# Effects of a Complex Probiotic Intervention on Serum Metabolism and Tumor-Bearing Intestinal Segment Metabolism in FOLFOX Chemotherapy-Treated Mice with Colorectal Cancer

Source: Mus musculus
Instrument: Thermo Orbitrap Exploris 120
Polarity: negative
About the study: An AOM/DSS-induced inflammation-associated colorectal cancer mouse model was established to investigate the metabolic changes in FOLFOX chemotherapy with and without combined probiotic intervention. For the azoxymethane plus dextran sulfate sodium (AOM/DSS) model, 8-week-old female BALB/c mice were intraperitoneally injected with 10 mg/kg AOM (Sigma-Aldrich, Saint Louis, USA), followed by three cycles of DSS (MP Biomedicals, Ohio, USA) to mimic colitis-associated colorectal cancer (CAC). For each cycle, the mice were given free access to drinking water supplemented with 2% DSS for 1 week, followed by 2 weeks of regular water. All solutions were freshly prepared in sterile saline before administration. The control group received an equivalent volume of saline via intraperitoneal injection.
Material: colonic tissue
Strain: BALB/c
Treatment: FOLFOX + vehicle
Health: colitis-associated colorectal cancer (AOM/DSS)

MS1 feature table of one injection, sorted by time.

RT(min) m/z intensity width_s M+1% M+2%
0.72 293.050 4.5e5 7 - -
0.72 297.065 4.4e5 5 - -
0.72 320.097 4.3e5 11 - -
0.72 416.154 3.2e5 7 - -
0.72 256.083 2.8e5 10 - -
0.72 279.079 2.8e5 7 - -
0.72 904.556 2.7e5 8 - -
0.72 354.081 2.3e5 12 - -
0.72 518.274 2.2e5 9 - -
0.72 794.538 2.0e5 5 - -
0.72 470.274 1.6e5 5 - -
0.72 482.259 1.6e5 9 - -
0.72 283.254 1.4e5 6 - -
0.73 322.113 1.4e6 7 19 -
0.73 130.014 1.2e6 20 - -
0.73 949.612 6.2e5 9 67 24
0.73 350.108 5.2e5 5 - -
0.73 846.578 3.7e5 7 - -
0.73 135.045 3.6e5 9 - -
0.73 844.565 3.2e5 5 - -
0.73 494.273 2.7e5 9 - -
0.73 154.014 2.6e5 11 - -
0.73 380.045 2.2e5 12 - -
0.73 295.030 2.1e5 11 - -
0.73 992.603 1.9e5 8 - -
0.73 920.545 1.7e5 3 - -
0.73 229.012 1.6e5 8 - -
0.73 163.112 1.6e5 3 - -
0.73 918.570 1.5e5 13 - -
0.74 250.056 1.4e6 17 - -
0.74 162.040 6.7e5 15 - -
0.74 433.217 6.6e5 4 - -
0.74 764.546 6.4e5 5 - -
0.74 947.598 5.5e5 7 - -
0.74 325.087 5.4e5 7 - -
0.74 305.086 5.0e5 6 - -
0.74 934.562 4.9e5 14 50 -
0.74 91.055 4.4e5 6 - -
0.74 260.040 4.4e5 6 - -
0.74 114.936 2.9e5 24 - -
0.74 306.082 2.8e5 9 - -
0.74 453.134 2.3e5 5 - -
0.74 352.123 2.2e5 7 - -
0.74 971.597 2.0e5 8 - -
0.74 955.538 1.7e5 9 - -
0.74 973.610 1.6e5 7 - -
0.74 298.069 1.5e5 3 - -
0.75 118.014 1.5e6 19 - -
0.75 172.024 9.6e5 11 - -
0.75 323.097 7.2e5 7 - -
0.75 183.015 5.4e5 19 - -
0.75 97.004 5.3e5 28 - -
0.75 923.597 5.0e5 8 49 -
0.75 416.191 4.0e5 3 - -
0.75 238.008 3.8e5 22 - -
0.75 314.017 3.2e5 13 - -
0.75 353.107 3.1e5 6 - -
0.75 497.287 2.9e5 25 - -
0.75 436.108 2.6e5 5 - -
0.75 296.991 2.5e5 12 - -
0.75 262.069 2.4e5 23 - -
0.75 417.138 2.2e5 6 - -
0.75 350.600 2.1e5 7 - -
0.75 511.166 2.0e5 11 - -
0.75 975.627 2.0e5 10 - -
0.75 262.092 1.9e5 4 - -
0.75 499.291 1.6e5 8 - -
0.76 94.980 1.3e6 19 - -
0.76 699.296 7.2e5 7 - -
0.76 701.311 6.8e5 10 30 -
0.76 932.590 6.1e5 11 - -
0.76 249.062 4.2e5 5 - -
0.76 908.545 3.1e5 10 - -
0.76 943.572 2.3e5 15 - -
0.76 471.106 2.2e5 11 - -
0.76 326.087 2.1e5 4 - -
0.76 80.965 1.6e5 9 - -
0.77 79.957 1.4e6 45 - -
0.77 205.028 6.0e5 23 - -
0.77 346.040 6.0e5 9 - -
0.77 170.996 4.3e5 6 - -
0.77 959.563 3.8e5 12 - -
0.77 112.003 3.8e5 24 - -
0.77 906.532 3.1e5 9 - -
0.77 906.567 3.0e5 15 83 -
0.77 485.201 2.6e5 7 - -
0.77 513.201 2.6e5 15 - -
0.77 280.066 2.4e5 12 - -
0.77 74.024 1.9e5 21 - -
0.77 922.576 1.9e5 5 - -
0.77 972.593 1.7e5 7 - -
0.77 124.979 1.6e5 20 - -
0.77 72.017 1.6e5 22 - -
0.78 675.296 1.4e6 15 - -
0.78 145.014 1.4e6 21 - -
0.78 175.024 8.5e5 19 - -
0.78 363.066 5.7e5 9 - -
0.78 351.092 5.0e5 11 37 -
0.78 87.012 3.3e5 9 - -
0.78 484.217 1.9e5 9 - -
0.78 1013.591 1.9e5 13 - -
0.78 936.579 1.9e5 14 - -
0.78 303.071 1.9e5 14 - -
0.78 190.046 1.8e5 10 - -
0.78 941.561 1.7e5 3 - -
0.78 127.003 1.4e5 16 - -
0.79 148.040 4.7e5 23 - -
0.79 674.314 3.7e5 9 - -
0.79 384.048 3.5e5 14 - -
0.79 275.040 3.4e5 10 - -
0.79 703.326 2.4e5 11 - -
0.79 271.040 2.0e5 13 - -
0.79 1012.594 1.8e5 4 - -
0.79 987.578 1.7e5 6 - -
0.79 700.300 1.6e5 7 - -
0.79 302.051 1.4e5 4 - -
0.80 128.035 4.2e5 23 - -
0.80 339.038 2.9e5 18 - -
0.80 87.005 2.8e5 4 - -
0.80 304.028 2.6e5 14 - -
0.82 88.004 1.1e6 23 - -
0.82 234.033 8.2e5 19 27 -
0.82 355.065 3.3e5 16 - -
0.82 169.011 2.9e5 11 - -
0.82 668.302 1.9e5 15 - -
0.82 379.014 1.8e5 15 - -
0.82 1014.592 1.7e5 7 - -
0.82 677.304 1.6e5 11 - -
0.83 415.178 1.8e6 3 - -
0.83 87.045 1.6e6 3 - -
0.83 381.030 1.2e6 15 17 -
0.83 413.162 1.2e6 3 - -
0.83 607.203 4.3e5 3 - -
0.83 469.224 2.9e5 4 - -
0.83 287.005 2.8e5 11 - -
0.83 280.029 2.5e5 15 - -
0.83 307.066 2.3e5 16 - -
0.83 561.252 2.2e5 13 - -
0.83 367.039 1.9e5 12 - -
0.84 485.219 1.8e6 2 - -
0.84 83.013 1.1e6 21 - -
0.84 143.071 4.3e5 4 - -
0.84 195.086 3.8e5 4 - -
0.84 331.053 3.4e5 11 - -
0.84 135.066 3.2e5 5 - -
0.84 432.222 2.8e5 17 - -
0.84 272.943 2.1e5 13 - -
0.84 166.014 1.5e5 18 - -
0.85 315.001 1.7e6 15 13 -
0.85 567.297 1.0e6 3 33 -
0.85 290.944 8.8e5 13 15 -
0.85 121.999 4.2e5 6 - -
0.85 72.993 3.8e5 25 - -
0.85 305.011 3.3e5 11 - -
0.85 251.040 3.3e5 13 - -
0.85 956.606 3.2e5 5 - -
0.85 312.002 3.1e5 10 - -
0.85 95.025 3.0e5 34 - -
0.85 112.012 2.9e5 22 - -
0.85 94.029 2.6e5 20 - -
0.85 82.954 2.6e5 26 - -
0.85 307.029 2.3e5 5 - -
0.85 288.928 2.2e5 13 - -
0.85 289.030 1.8e5 15 - -
0.85 145.086 1.8e5 9 - -
0.86 154.025 1.5e6 6 - -
0.86 663.266 1.4e6 3 34 -
0.86 198.028 1.3e6 6 - -
0.86 433.024 7.3e5 5 - -
0.86 393.028 7.2e5 5 - -
0.86 210.043 6.3e5 9 - -
0.86 645.256 5.8e5 3 - -
0.86 409.002 3.7e5 6 - -
0.86 790.539 2.7e5 5 - -
0.86 192.022 2.6e5 25 - -
0.86 337.039 2.3e5 5 - -
0.86 447.204 2.3e5 21 - -
0.86 139.002 2.2e5 5 - -
0.86 161.045 2.2e5 25 - -
0.86 954.593 2.1e5 4 - -
0.86 270.945 1.8e5 13 - -
0.86 167.020 1.6e5 3 - -
0.87 417.051 9.0e5 5 - -
0.87 282.008 8.3e5 7 - -
0.87 297.982 4.2e5 6 - -
0.87 341.053 3.2e5 11 - -
0.87 410.055 2.8e5 5 - -
0.87 455.115 2.7e5 3 - -
0.87 426.029 2.5e5 5 - -
0.87 138.970 2.2e5 30 - -
0.87 333.007 2.1e5 5 - -
0.87 292.030 2.0e5 16 - -
0.87 116.035 1.7e5 23 - -
0.87 139.982 1.7e5 15 - -
0.87 123.975 1.5e5 15 - -
0.88 324.073 8.2e5 5 - -
0.88 676.300 5.0e5 15 - -
0.88 431.092 3.0e5 6 - -
0.88 72.009 2.7e5 24 - -
0.88 113.991 2.6e5 18 - -
